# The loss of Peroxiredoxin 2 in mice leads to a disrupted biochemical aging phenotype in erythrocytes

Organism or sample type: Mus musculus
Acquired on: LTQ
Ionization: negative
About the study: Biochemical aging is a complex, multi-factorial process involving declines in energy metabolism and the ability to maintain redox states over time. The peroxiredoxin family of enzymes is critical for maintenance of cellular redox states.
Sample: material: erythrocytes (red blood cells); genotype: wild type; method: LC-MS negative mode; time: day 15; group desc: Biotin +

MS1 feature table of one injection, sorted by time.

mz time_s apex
202.3 178 5.3e3
251.0 178 3.0e3
302.3 178 1.5e3
328.1 179 1.5e3
228.9 179 9.1e3
356.6 179 2.0e3
372.8 180 3.2e3
334.6 180 2.4e3
417.3 180 1.4e3
160.3 181 2.4e3
156.3 181 2.3e3
285.2 181 2.3e3
340.9 181 1.3e3
268.1 181 2.4e3
350.5 181 1.5e3
266.5 182 1.7e3
316.9 182 5.2e3
312.4 182 2.5e3
603.4 183 5.7e3
556.0 183 2.1e3
417.9 183 1.4e3
500.6 183 1.4e3
333.0 183 1.3e3
374.7 183 1.4e3
272.7 183 1.3e3
311.2 183 6.0e3
250.7 183 4.1e3
310.6 183 1.4e3
202.3 184 5.6e3
462.2 184 5.0e3
194.3 184 4.0e3
228.2 184 8.9e3
287.6 184 4.0e3
316.0 184 1.7e3
288.7 184 1.7e3
310.0 184 1.5e3
493.8 184 1.4e3
265.3 184 1.3e3
440.3 184 1.3e3
313.3 185 1.6e3
356.2 185 1.3e3
325.1 185 1.3e3
385.1 185 3.1e3
440.7 185 1.6e3
430.0 185 1.4e3
274.2 186 1.5e3
364.4 186 2.2e3
389.0 186 2.0e3
341.4 186 1.5e3
250.3 186 1.4e3
409.7 187 1.4e3
303.2 187 6.8e3
410.4 187 1.4e3
462.2 188 1.4e4
303.7 188 1.2e4
508.9 188 1.0e4
287.8 188 9.6e3
305.7 188 9.5e3
289.8 188 8.8e3
507.0 188 4.3e3
278.1 188 4.1e3
327.9 188 5.8e3
325.8 188 5.3e3
647.4 188 5.3e3
511.0 188 4.8e3
775.8 188 2.6e3
280.3 188 2.3e3
773.9 188 2.0e3
338.9 188 1.6e3
325.2 188 1.6e3
385.2 189 3.7e3
327.0 189 3.5e3
410.9 189 1.7e3
409.6 189 1.3e3
330.5 190 2.5e3
230.1 190 2.4e3
315.2 190 1.5e3
462.2 191 1.2e4
484.2 191 2.1e3
584.1 192 1.6e3
350.7 192 1.4e3
540.3 192 1.5e3
339.3 192 1.4e3
442.3 192 1.3e3
508.4 193 1.6e3
418.4 193 1.5e3
691.5 194 3.5e3
385.2 194 2.5e3
491.9 194 2.4e3
275.0 194 2.3e3
302.6 194 1.3e3
457.0 195 1.3e3
122.3 195 1.3e4
197.1 195 7.8e3
316.9 195 2.8e3
518.5 195 1.4e3
448.7 195 1.3e3
333.7 196 1.6e3
251.9 196 1.5e3
472.2 196 1.3e3
202.3 196 4.4e3
144.3 196 4.4e3
364.3 196 3.0e3
328.1 196 2.2e3
440.7 196 1.7e3
326.1 196 1.3e3
417.2 197 1.8e3
527.2 197 1.3e3
240.2 197 5.5e3
156.2 197 2.1e3
502.3 197 1.9e3
363.2 197 1.5e3
373.1 198 5.3e3
210.1 198 2.1e3
427.8 198 1.5e3
526.2 198 1.9e3
272.7 198 2.0e3
735.7 198 1.4e3
417.9 198 1.3e3
245.0 199 5.1e3
735.4 199 3.4e3
360.8 199 2.5e3
312.5 199 2.5e3
338.2 199 1.9e3
350.1 199 1.3e3
122.4 199 1.3e4
361.1 199 2.1e3
373.7 199 2.1e3
446.0 199 1.8e3
365.1 199 1.7e3
329.9 199 1.7e3
338.6 199 1.6e3
356.1 200 1.7e3
309.3 200 1.6e3
560.6 200 1.5e3
208.1 201 7.6e3
366.5 201 1.3e3
252.1 202 9.5e3
142.3 202 4.6e3
144.2 202 4.0e3
330.8 202 3.9e3
372.1 202 1.6e3
400.3 202 1.7e3
333.1 202 1.5e3
415.2 203 1.6e3
273.1 203 1.6e3
476.4 203 1.4e3
451.3 203 1.4e3
300.4 203 1.4e3
237.1 203 1.6e3
412.2 203 1.3e3
329.0 203 2.3e3
779.4 203 1.6e3
460.2 203 1.6e3
341.0 203 1.4e3
313.1 204 6.9e3
208.1 204 6.0e3
386.8 204 1.5e3
287.0 204 1.5e3
465.7 204 1.4e3
582.4 204 1.3e3
418.8 204 1.3e3
338.5 204 1.7e3
325.5 204 1.4e3
455.4 205 1.6e3
432.1 205 9.6e3
454.4 205 1.4e3
222.3 205 1.4e3
432.3 206 8.2e3
262.7 206 1.3e3
350.5 206 2.2e3
396.6 206 1.3e3
466.5 206 1.3e3
240.2 207 3.2e3
439.9 207 1.4e3
562.5 207 1.3e3
154.2 207 4.7e3
333.4 207 2.6e3
456.3 207 2.5e3
286.8 207 1.9e3
272.8 207 1.9e3
640.4 207 1.5e3
266.5 208 2.0e3
293.4 208 1.8e3
823.7 208 1.5e3
399.2 208 1.3e3
479.5 208 1.6e3
476.7 208 1.6e3
484.8 208 1.5e3
344.5 208 1.4e3
412.6 208 1.3e3
522.7 208 1.3e3
610.7 208 1.3e3
444.7 208 1.3e3
231.0 209 2.3e3
192.2 209 1.9e3
366.6 209 1.5e3
385.1 209 1.5e3
259.1 209 1.4e3
462.8 209 2.0e3
